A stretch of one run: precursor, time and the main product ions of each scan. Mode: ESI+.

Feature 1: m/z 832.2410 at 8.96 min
147.0643 1
207.0321 1
221.0829 3
267.0000 1
281.0520 6
295.1045 1
326.9673 1
341.0160 2
355.0709 19
415.0364 2
429.0894 4
503.1132 3
577.1269 2
649.5185 2
773.5089 3
815.2147 1
832.2430 100

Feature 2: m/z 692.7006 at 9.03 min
59.0620 3
291.1205 2
301.1412 36
302.1458 23
347.1786 3
403.2371 4
404.2392 4
413.2670 70
414.2710 100
460.3132 6
657.5630 3
675.4588 4
675.6710 5
686.6473 6
692.7078 63

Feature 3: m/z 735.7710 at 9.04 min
88.1123 4
184.0706 6
263.2310 4
349.2069 3
367.2240 9
435.3489 5
436.3464 7
437.3608 13
438.3691 14
438.3958 3
461.3671 15
462.3691 22
463.3739 4
575.4966 24
575.5315 5
576.5071 100
675.6526 6
735.7675 4

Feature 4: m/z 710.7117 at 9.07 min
59.0619 6
88.1133 3
339.2964 1
369.3525 2
380.1024 1
411.3463 10
439.3800 6
453.3813 2
465.3909 6
467.4026 2
493.4264 15
521.4438 8
521.4695 5
647.6382 1
670.2633 2
675.5857 2
675.6172 4
710.7127 100

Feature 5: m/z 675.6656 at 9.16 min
360.3530 27
640.6292 100
658.6403 4
675.6669 14

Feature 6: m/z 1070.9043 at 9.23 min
413.2654 80
663.4549 4
680.4758 2
680.6214 85
1070.8987 100

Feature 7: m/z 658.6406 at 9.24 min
360.3530 15
640.6282 100
658.6454 17

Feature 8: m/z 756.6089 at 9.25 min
184.0697 1
337.2404 16
355.2445 1
397.2925 2
416.3070 1
636.5264 1
696.5862 26
714.5986 1
756.6047 100

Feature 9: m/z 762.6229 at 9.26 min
184.0722 7
463.3770 20
465.3924 37
489.3893 2
491.4059 19
493.4183 3
517.4216 7
519.4400 10
545.4560 10
547.4643 10
573.4884 13
575.4977 4
601.5193 19
680.6188 100
702.5985 7
745.6306 8

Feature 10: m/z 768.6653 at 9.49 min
149.1358 20
151.0753 32
177.1551 19
184.0714 58
191.1039 32
191.1792 21
205.1162 19
397.3154 30
463.3698 28
495.4369 53
579.5333 36
627.5500 67
686.4589 34
715.7233 23
732.7282 29
750.7350 100
750.7679 30
751.6461 80

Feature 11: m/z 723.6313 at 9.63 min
59.0622 1
495.2696 1
551.3279 2
607.3864 3
608.5712 1
663.4562 10
706.5034 1
723.6282 100

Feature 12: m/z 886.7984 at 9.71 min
313.2740 2
573.4887 3
575.5026 100
577.5176 17
587.4671 2
603.5339 3
613.4778 5
851.7121 3
869.7233 25

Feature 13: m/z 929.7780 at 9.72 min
59.0626 2
847.6778 27
871.6806 4
894.6496 1
897.6996 1
912.8434 1
929.7773 100

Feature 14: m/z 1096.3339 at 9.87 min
59.0624 2
184.0721 1
547.4909 1
818.7093 7
818.7368 1
818.7625 1
823.6655 1
850.7005 4
851.7158 1
874.6844 2
923.6800 1
923.7067 2
923.7517 1
950.7260 2
951.7360 2
1096.3219 100

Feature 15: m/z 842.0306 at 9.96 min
102.1328 13
233.2006 37
237.2290 20
523.4711 88
545.4523 38
547.4795 30
569.4343 15
571.4721 100
573.4991 31
575.4835 15
575.5082 77
577.5243 8
603.5184 63
825.6959 37

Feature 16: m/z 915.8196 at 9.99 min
88.1131 5
339.2882 3
601.5129 2
602.5210 4
603.5340 50
604.5370 100
606.5552 3
615.4990 3
616.5022 6
880.7468 3
898.7581 32

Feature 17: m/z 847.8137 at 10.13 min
263.2364 7
264.2402 4
547.4708 55
548.4736 79
549.4849 76
550.4882 100
573.4861 59
574.4889 89
575.5007 64
576.5038 93
577.5180 5
578.5199 11
601.5173 40
602.5206 78
604.5361 9
812.7206 9
830.7302 47
845.0554 7

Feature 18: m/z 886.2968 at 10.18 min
563.5003 10
564.5082 20
565.5083 11
576.5092 4
581.8347 42
587.4965 7
588.5061 4
589.5182 11
590.5136 4
598.4930 3
599.5028 4
601.5067 5
613.5109 4
613.8876 23
867.8300 22
868.8408 15
869.7483 12
886.2933 100

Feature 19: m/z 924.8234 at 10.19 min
575.5032 15
576.5061 40
577.5114 39
578.5190 14
579.5228 14
601.5160 45
602.5228 90
603.5269 97
604.5352 33
605.5413 30
623.5004 14
624.5069 40
625.5132 56
626.5237 33
627.5273 49
650.5211 14
651.5266 18
907.7685 100

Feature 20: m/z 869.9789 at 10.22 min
233.1962 48
259.2034 31
548.4951 30
549.4838 30
551.5072 30
552.4973 83
571.4685 35
573.4786 100
599.4834 39
599.5123 63
601.5160 39
603.5139 51
603.5500 87
811.6049 37
851.7564 47
852.7396 56
853.7142 56
866.9930 28

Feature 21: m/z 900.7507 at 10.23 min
340.2921 5
575.5024 10
576.5069 19
577.5105 19
599.5038 29
600.5067 74
601.5114 93
602.5219 79
603.5259 86
604.5377 38
605.5412 41
626.5233 16
627.5270 22
628.5357 7
629.5424 8
865.7538 15
883.7648 100
897.9096 6

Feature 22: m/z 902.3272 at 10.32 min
577.5156 5
578.5219 13
579.5233 21
580.5244 24
581.5324 7
597.8582 8
601.5170 40
602.5211 100
603.5257 81
604.5371 48
605.5393 30
613.8913 5
627.5264 8
628.5327 9
629.5434 5
884.7784 11
885.7770 22
902.3192 16

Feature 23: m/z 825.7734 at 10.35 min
523.4759 2
524.4717 5
524.5068 2
525.4752 10
526.4753 4
549.4759 2
550.4945 12
551.4929 13
551.5182 3
552.4970 19
553.5104 4
554.5052 6
577.5051 3
578.5082 3
579.5252 5
579.5472 5
580.5346 9
825.7645 100

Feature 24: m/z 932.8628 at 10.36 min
74.0979 3
75.1008 1
88.1146 1
102.1285 14
577.5271 2
601.5195 1
603.5331 3
605.5432 1
625.5219 2
627.5215 1
649.5236 1
650.6287 1
651.5242 1
907.7595 1
914.8858 1
924.7986 1
929.7784 1
932.8555 100

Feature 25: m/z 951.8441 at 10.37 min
575.5049 10
576.5070 13
577.5195 12
578.5208 20
601.5181 12
602.5212 23
603.5317 27
604.5373 44
628.5375 12
629.5513 13
630.5543 27
650.5256 10
651.5322 37
652.5379 76
653.5503 14
654.5514 32
678.5521 25
934.7957 100

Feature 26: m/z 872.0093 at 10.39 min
264.2563 13
265.2815 11
573.4995 40
574.4885 43
575.5136 100
576.5046 48
576.5296 26
577.5228 28
597.4791 13
598.5121 30
599.4990 49
599.5251 10
601.5449 10
615.6308 24
617.6531 17
784.5969 12
854.7308 74
854.8151 20

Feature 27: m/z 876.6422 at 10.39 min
263.2380 5
264.2409 4
265.2515 4
314.2762 3
340.2934 3
575.5037 43
576.5071 91
577.5112 100
578.5218 84
579.5248 81
601.5203 36
602.5229 92
603.5263 95
604.5391 22
605.5427 26
841.7572 8
859.7684 42
873.9907 6

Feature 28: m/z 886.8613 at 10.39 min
262.2529 5
264.2684 6
313.2767 3
563.5035 15
565.5184 26
577.5168 30
586.5930 7
587.5009 15
589.5179 11
591.5349 9
599.5019 13
601.5219 8
612.6067 8
613.5204 16
614.6207 3
868.8494 100
869.7625 12
879.7531 5

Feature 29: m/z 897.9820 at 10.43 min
265.2729 36
551.5000 34
575.4996 84
576.5137 78
577.5152 100
597.4878 43
598.4970 35
599.5059 95
600.5019 47
601.5132 100
602.5247 42
615.6248 32
616.6282 36
617.6299 32
624.5009 37
625.5166 48
880.7380 63
881.7644 54

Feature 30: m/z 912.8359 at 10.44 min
264.2688 10
269.2248 5
287.2362 10
327.2889 5
339.2903 5
589.5194 14
591.5347 100
603.5341 9
608.8576 14
609.8636 16
610.8730 12
611.8748 9
613.5174 28
614.6244 14
625.5191 29
627.5344 5
894.8637 98
895.7748 29

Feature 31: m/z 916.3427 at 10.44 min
610.8732 5
611.8795 47
612.8857 43
613.8907 19
614.8971 2
916.3397 100

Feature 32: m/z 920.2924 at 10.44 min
613.8905 33
614.8945 81
615.8954 100
616.9030 6

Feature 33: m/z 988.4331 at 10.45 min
88.1126 10
667.5757 2
883.8848 2
905.7295 1
905.7629 3
906.7573 37
930.7521 2
971.8068 1
988.4273 100

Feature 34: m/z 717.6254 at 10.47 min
147.1138 2
162.1365 2
163.1501 2
184.0696 6
217.1985 5
245.2236 4
288.2807 2
369.3541 27
370.3574 63
371.3596 66
372.3632 18
395.3634 8
395.3891 2
396.3705 12
397.3753 3
398.3961 2
700.6011 4
717.6298 100

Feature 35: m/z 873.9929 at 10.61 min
369.3539 10
573.4937 17
574.4711 15
574.4949 35
574.5955 18
575.5059 64
576.5059 100
577.5165 40
578.5200 31
591.5417 37
599.5074 23
600.5083 55
601.5053 32
601.5397 13
602.5222 32
603.5406 30
604.5583 9
856.7440 37

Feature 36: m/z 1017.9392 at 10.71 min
233.2214 1
243.2049 1
369.3542 30
647.5720 1
649.6045 1
737.7066 3
883.7842 1
895.7718 1
933.8037 1
935.7906 1
959.8141 8
1014.7198 1
1017.9340 100

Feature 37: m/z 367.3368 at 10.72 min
88.1130 100
89.1161 37
159.1173 2
367.3375 29

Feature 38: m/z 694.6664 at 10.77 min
369.3505 26
370.3528 61
371.3574 40
579.5326 100

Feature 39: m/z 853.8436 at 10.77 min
551.5020 24
552.5062 54
566.5200 2
579.5342 49
580.5375 100

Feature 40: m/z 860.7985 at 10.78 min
561.5187 21
563.5295 36
565.5665 8
573.4741 4
573.5042 3
575.4717 5
575.4988 3
575.5276 5
587.5096 7
587.5405 28
589.5452 5
589.5834 4
601.5220 5
603.5281 5
603.5447 5
843.7797 6
843.8119 3
860.7926 100

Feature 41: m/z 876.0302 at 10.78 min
247.2421 3
263.2410 3
265.2543 5
313.2796 2
574.4907 3
575.5062 53
576.5040 96
577.5143 96
578.5205 76
579.5253 5
601.5175 37
602.5165 100
603.5341 47
604.5372 23
605.5537 4
840.7644 4
858.7593 18
858.8640 7

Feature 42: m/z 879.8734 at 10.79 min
577.5190 57
578.5217 88
579.5338 56
580.5366 88
605.5494 57
606.5531 100
608.5664 2
862.7968 4
877.0082 2

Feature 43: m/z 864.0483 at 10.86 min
563.5383 43
564.5428 89
577.5146 16
577.5518 4
578.5228 24
589.5570 41
590.5587 100
604.5379 5
605.5464 3
846.7979 24
846.8312 4

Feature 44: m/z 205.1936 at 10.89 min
65.0404 4
77.0368 4
93.0688 4
117.0517 3
118.0639 5
121.0299 10
122.9383 5
127.9547 7
146.0536 4
149.0227 100
149.1343 3
163.9683 16
169.9677 16
170.9668 5
186.9968 6
187.9922 6
188.0737 10
205.1938 11

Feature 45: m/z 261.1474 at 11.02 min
57.0714 9
91.0564 11
98.9741 100
99.9777 62
135.1172 13
141.0101 67
156.9812 14
158.9912 36
159.0330 7
159.9947 14
160.0376 14
201.0710 16
205.1897 24
219.1337 17

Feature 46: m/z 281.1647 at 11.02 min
121.0288 4
122.0313 4
123.0337 4
149.0238 53
150.0265 94
151.0287 100
205.0859 5
206.0877 10
207.0920 17
281.1661 20

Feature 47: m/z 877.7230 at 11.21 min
575.5009 2
576.5118 3
577.5181 51
578.5231 100
603.5367 29
604.5350 70
860.7722 5

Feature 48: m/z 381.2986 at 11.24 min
60.0828 5
102.1284 100
103.1311 40
149.0236 4
260.9570 2
364.3094 3

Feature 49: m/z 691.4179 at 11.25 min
301.1394 27
369.3520 21
370.3544 26
413.2662 100
691.4191 32

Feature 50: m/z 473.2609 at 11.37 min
59.0621 12
88.1116 2
128.9538 2
301.1429 6
325.9406 2
350.8562 2
368.9989 1
378.9291 3
385.0060 2
390.9997 2
413.2684 43
414.2729 6
415.0339 1
415.2773 4
454.8921 1
455.9644 2
471.7510 2
473.2680 100

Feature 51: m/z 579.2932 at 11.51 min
301.1411 100
579.2876 23

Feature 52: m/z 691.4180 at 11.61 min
301.1393 34
369.3504 7
370.3547 9
413.2668 100
691.4186 37

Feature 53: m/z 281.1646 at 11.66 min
121.0280 4
122.0315 4
123.0327 3
149.0224 55
150.0260 80
151.0278 100
205.0858 4
206.0880 7
207.0911 16
281.1649 22

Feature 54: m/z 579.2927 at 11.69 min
301.1414 100
579.2928 19

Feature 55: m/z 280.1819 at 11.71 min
121.0278 5
122.0313 4
149.0230 100
150.0262 100
205.0861 6
206.0892 15

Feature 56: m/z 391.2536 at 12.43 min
71.0867 3
113.1328 2
121.0278 2
149.0228 100
167.0334 13
261.1485 2
279.1594 8

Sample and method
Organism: Homo sapiens
Clinical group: Pre-diabetic
Material: plasma
Neuropathy: Neuropathy
Method: reversed-phase LC-MS QTOF positive mode
Dataset: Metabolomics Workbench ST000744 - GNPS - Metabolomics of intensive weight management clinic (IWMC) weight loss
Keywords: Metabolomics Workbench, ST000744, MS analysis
